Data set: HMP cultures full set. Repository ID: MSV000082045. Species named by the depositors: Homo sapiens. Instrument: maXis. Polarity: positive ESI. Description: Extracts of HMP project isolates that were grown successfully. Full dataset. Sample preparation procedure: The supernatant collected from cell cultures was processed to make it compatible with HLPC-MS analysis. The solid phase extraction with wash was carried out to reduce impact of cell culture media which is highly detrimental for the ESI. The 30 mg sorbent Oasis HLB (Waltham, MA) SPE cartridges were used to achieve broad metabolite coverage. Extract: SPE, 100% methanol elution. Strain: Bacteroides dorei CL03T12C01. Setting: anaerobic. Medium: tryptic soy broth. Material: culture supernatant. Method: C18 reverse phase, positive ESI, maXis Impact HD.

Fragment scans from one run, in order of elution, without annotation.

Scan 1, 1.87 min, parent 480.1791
(251.083 : 100); (203.102 : 15); (270.146 : 11); (252.089 : 11); (136.074 : 8); (110.070 : 4); (86.096 : 4); (253.076 : 3); (284.160 : 3); (251.149 : 2); (285.163 : 2); (204.104 : 2)

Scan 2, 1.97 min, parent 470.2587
(244.130 : 100); (181.133 : 34); (227.086 : 15); (147.078 : 12); (209.130 : 11); (199.088 : 10); (163.061 : 8); (245.134 : 7); (129.104 : 5); (452.253 : 5); (82.065 : 4); (151.089 : 4); (85.027 : 4); (153.140 : 4); (123.089 : 4); (86.096 : 4); (229.101 : 4); (128.070 : 3); (259.115 : 3); (227.114 : 3); (110.066 : 3); (136.078 : 3); (229.154 : 3); (183.136 : 2); (306.180 : 2); (156.077 : 2); (438.260 : 2); (148.074 : 2); (139.088 : 2); (178.132 : 2); (130.049 : 2); (228.085 : 2); (145.068 : 2); (209.089 : 2)

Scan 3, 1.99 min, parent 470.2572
(244.129 : 100); (181.135 : 26); (227.086 : 18); (209.131 : 16); (123.093 : 12); (245.129 : 12); (147.077 : 10); (163.058 : 9); (130.051 : 9); (153.139 : 8); (259.117 : 8); (163.122 : 8); (199.090 : 7); (110.071 : 6); (151.088 : 6); (452.249 : 5); (468.281 : 4); (182.136 : 3); (82.064 : 3); (244.094 : 3); (84.080 : 3); (323.206 : 3); (171.095 : 3); (129.103 : 3); (468.233 : 3); (200.095 : 3); (139.087 : 3); (181.096 : 3); (123.072 : 2); (226.119 : 2); (263.136 : 2); (246.149 : 2); (128.051 : 2); (86.097 : 2); (145.046 : 2); (137.070 : 2)

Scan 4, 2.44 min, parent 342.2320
(229.150 : 100); (342.232 : 19); (86.094 : 15); (211.140 : 11); (230.154 : 11); (183.146 : 9); (199.177 : 3)

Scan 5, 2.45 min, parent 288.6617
(110.064 : 100); (116.063 : 69); (251.135 : 42); (223.142 : 39); (178.123 : 26); (86.091 : 23); (252.138 : 6); (111.066 : 5); (224.144 : 4); (117.067 : 4); (161.099 : 4); (83.055 : 4); (138.057 : 4); (206.116 : 3); (95.054 : 3); (183.137 : 3); (179.126 : 3); (93.039 : 2)

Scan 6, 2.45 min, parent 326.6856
(244.114 : 100); (185.154 : 40); (86.091 : 31); (147.067 : 22); (169.123 : 20); (213.146 : 16); (227.089 : 16); (197.117 : 15); (310.194 : 15); (130.042 : 12); (245.117 : 11); (84.039 : 6); (191.135 : 5); (186.156 : 4); (211.131 : 3); (311.196 : 2); (115.080 : 2); (198.117 : 2); (214.149 : 2)

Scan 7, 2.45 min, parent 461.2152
(229.141 : 100); (110.065 : 16); (205.088 : 15); (251.135 : 15); (157.087 : 13); (230.143 : 12); (223.142 : 9); (178.123 : 6); (233.081 : 5); (120.073 : 4); (101.064 : 3); (86.091 : 2); (183.139 : 2); (433.267 : 2); (104.046 : 2)

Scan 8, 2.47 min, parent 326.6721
(244.104 : 100); (185.146 : 46); (86.087 : 32); (147.061 : 25); (169.117 : 18); (227.079 : 18); (130.036 : 16); (213.137 : 15); (197.109 : 15); (310.181 : 15); (245.106 : 11); (128.094 : 10); (84.035 : 8); (186.148 : 5); (217.098 : 4); (191.129 : 4); (211.122 : 4); (170.119 : 4); (87.091 : 3); (116.060 : 3); (115.075 : 3); (311.182 : 3); (213.101 : 3); (183.133 : 2); (246.110 : 2); (98.049 : 2); (228.088 : 2); (101.060 : 2); (195.090 : 2)

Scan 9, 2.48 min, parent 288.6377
(110.055 : 100); (116.054 : 88); (251.114 : 57); (223.123 : 44); (86.084 : 30); (178.108 : 19); (252.116 : 7); (111.058 : 5); (224.125 : 5); (161.086 : 4); (117.057 : 4); (138.046 : 4); (183.123 : 3); (206.100 : 3); (83.048 : 3); (211.114 : 3); (95.047 : 2)

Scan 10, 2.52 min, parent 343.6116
(229.094 : 100); (214.073 : 34); (142.060 : 33); (156.053 : 19); (169.063 : 19); (112.056 : 16); (186.085 : 15); (120.048 : 10); (230.097 : 10); (311.100 : 10); (127.053 : 10); (197.051 : 8); (155.040 : 8); (157.067 : 6); (217.075 : 5); (86.073 : 4); (215.076 : 4); (183.101 : 4); (216.076 : 3); (154.056 : 3); (113.040 : 3); (243.069 : 3); (310.117 : 2); (115.056 : 2); (140.044 : 2)

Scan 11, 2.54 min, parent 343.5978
(229.084 : 100); (214.064 : 34); (142.054 : 32); (156.047 : 18); (169.056 : 16); (186.078 : 14); (112.052 : 13); (120.043 : 11); (311.088 : 10); (127.047 : 10); (230.087 : 10); (155.034 : 9); (197.043 : 8); (157.060 : 6); (217.067 : 6); (183.093 : 5); (216.067 : 4); (140.038 : 3); (86.069 : 3); (185.107 : 3); (215.066 : 3); (154.049 : 2); (310.106 : 2); (170.058 : 2)

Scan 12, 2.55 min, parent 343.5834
(229.075 : 100); (116.030 : 30); (214.056 : 30); (142.048 : 29); (169.050 : 27); (186.071 : 21); (112.048 : 19); (156.039 : 18); (127.042 : 16); (86.065 : 15); (197.036 : 13); (311.074 : 11); (120.039 : 11); (230.077 : 9); (110.031 : 8); (157.053 : 8); (155.028 : 8); (164.027 : 7); (217.059 : 6); (183.087 : 6); (170.051 : 6); (183.050 : 5); (253.007 : 5); (84.050 : 4); (216.057 : 4); (139.043 : 4); (95.027 : 4); (132.056 : 4); (185.102 : 4); (215.054 : 4); (154.045 : 3); (187.070 : 3); (84.015 : 3); (213.084 : 3); (97.043 : 3); (140.033 : 3)
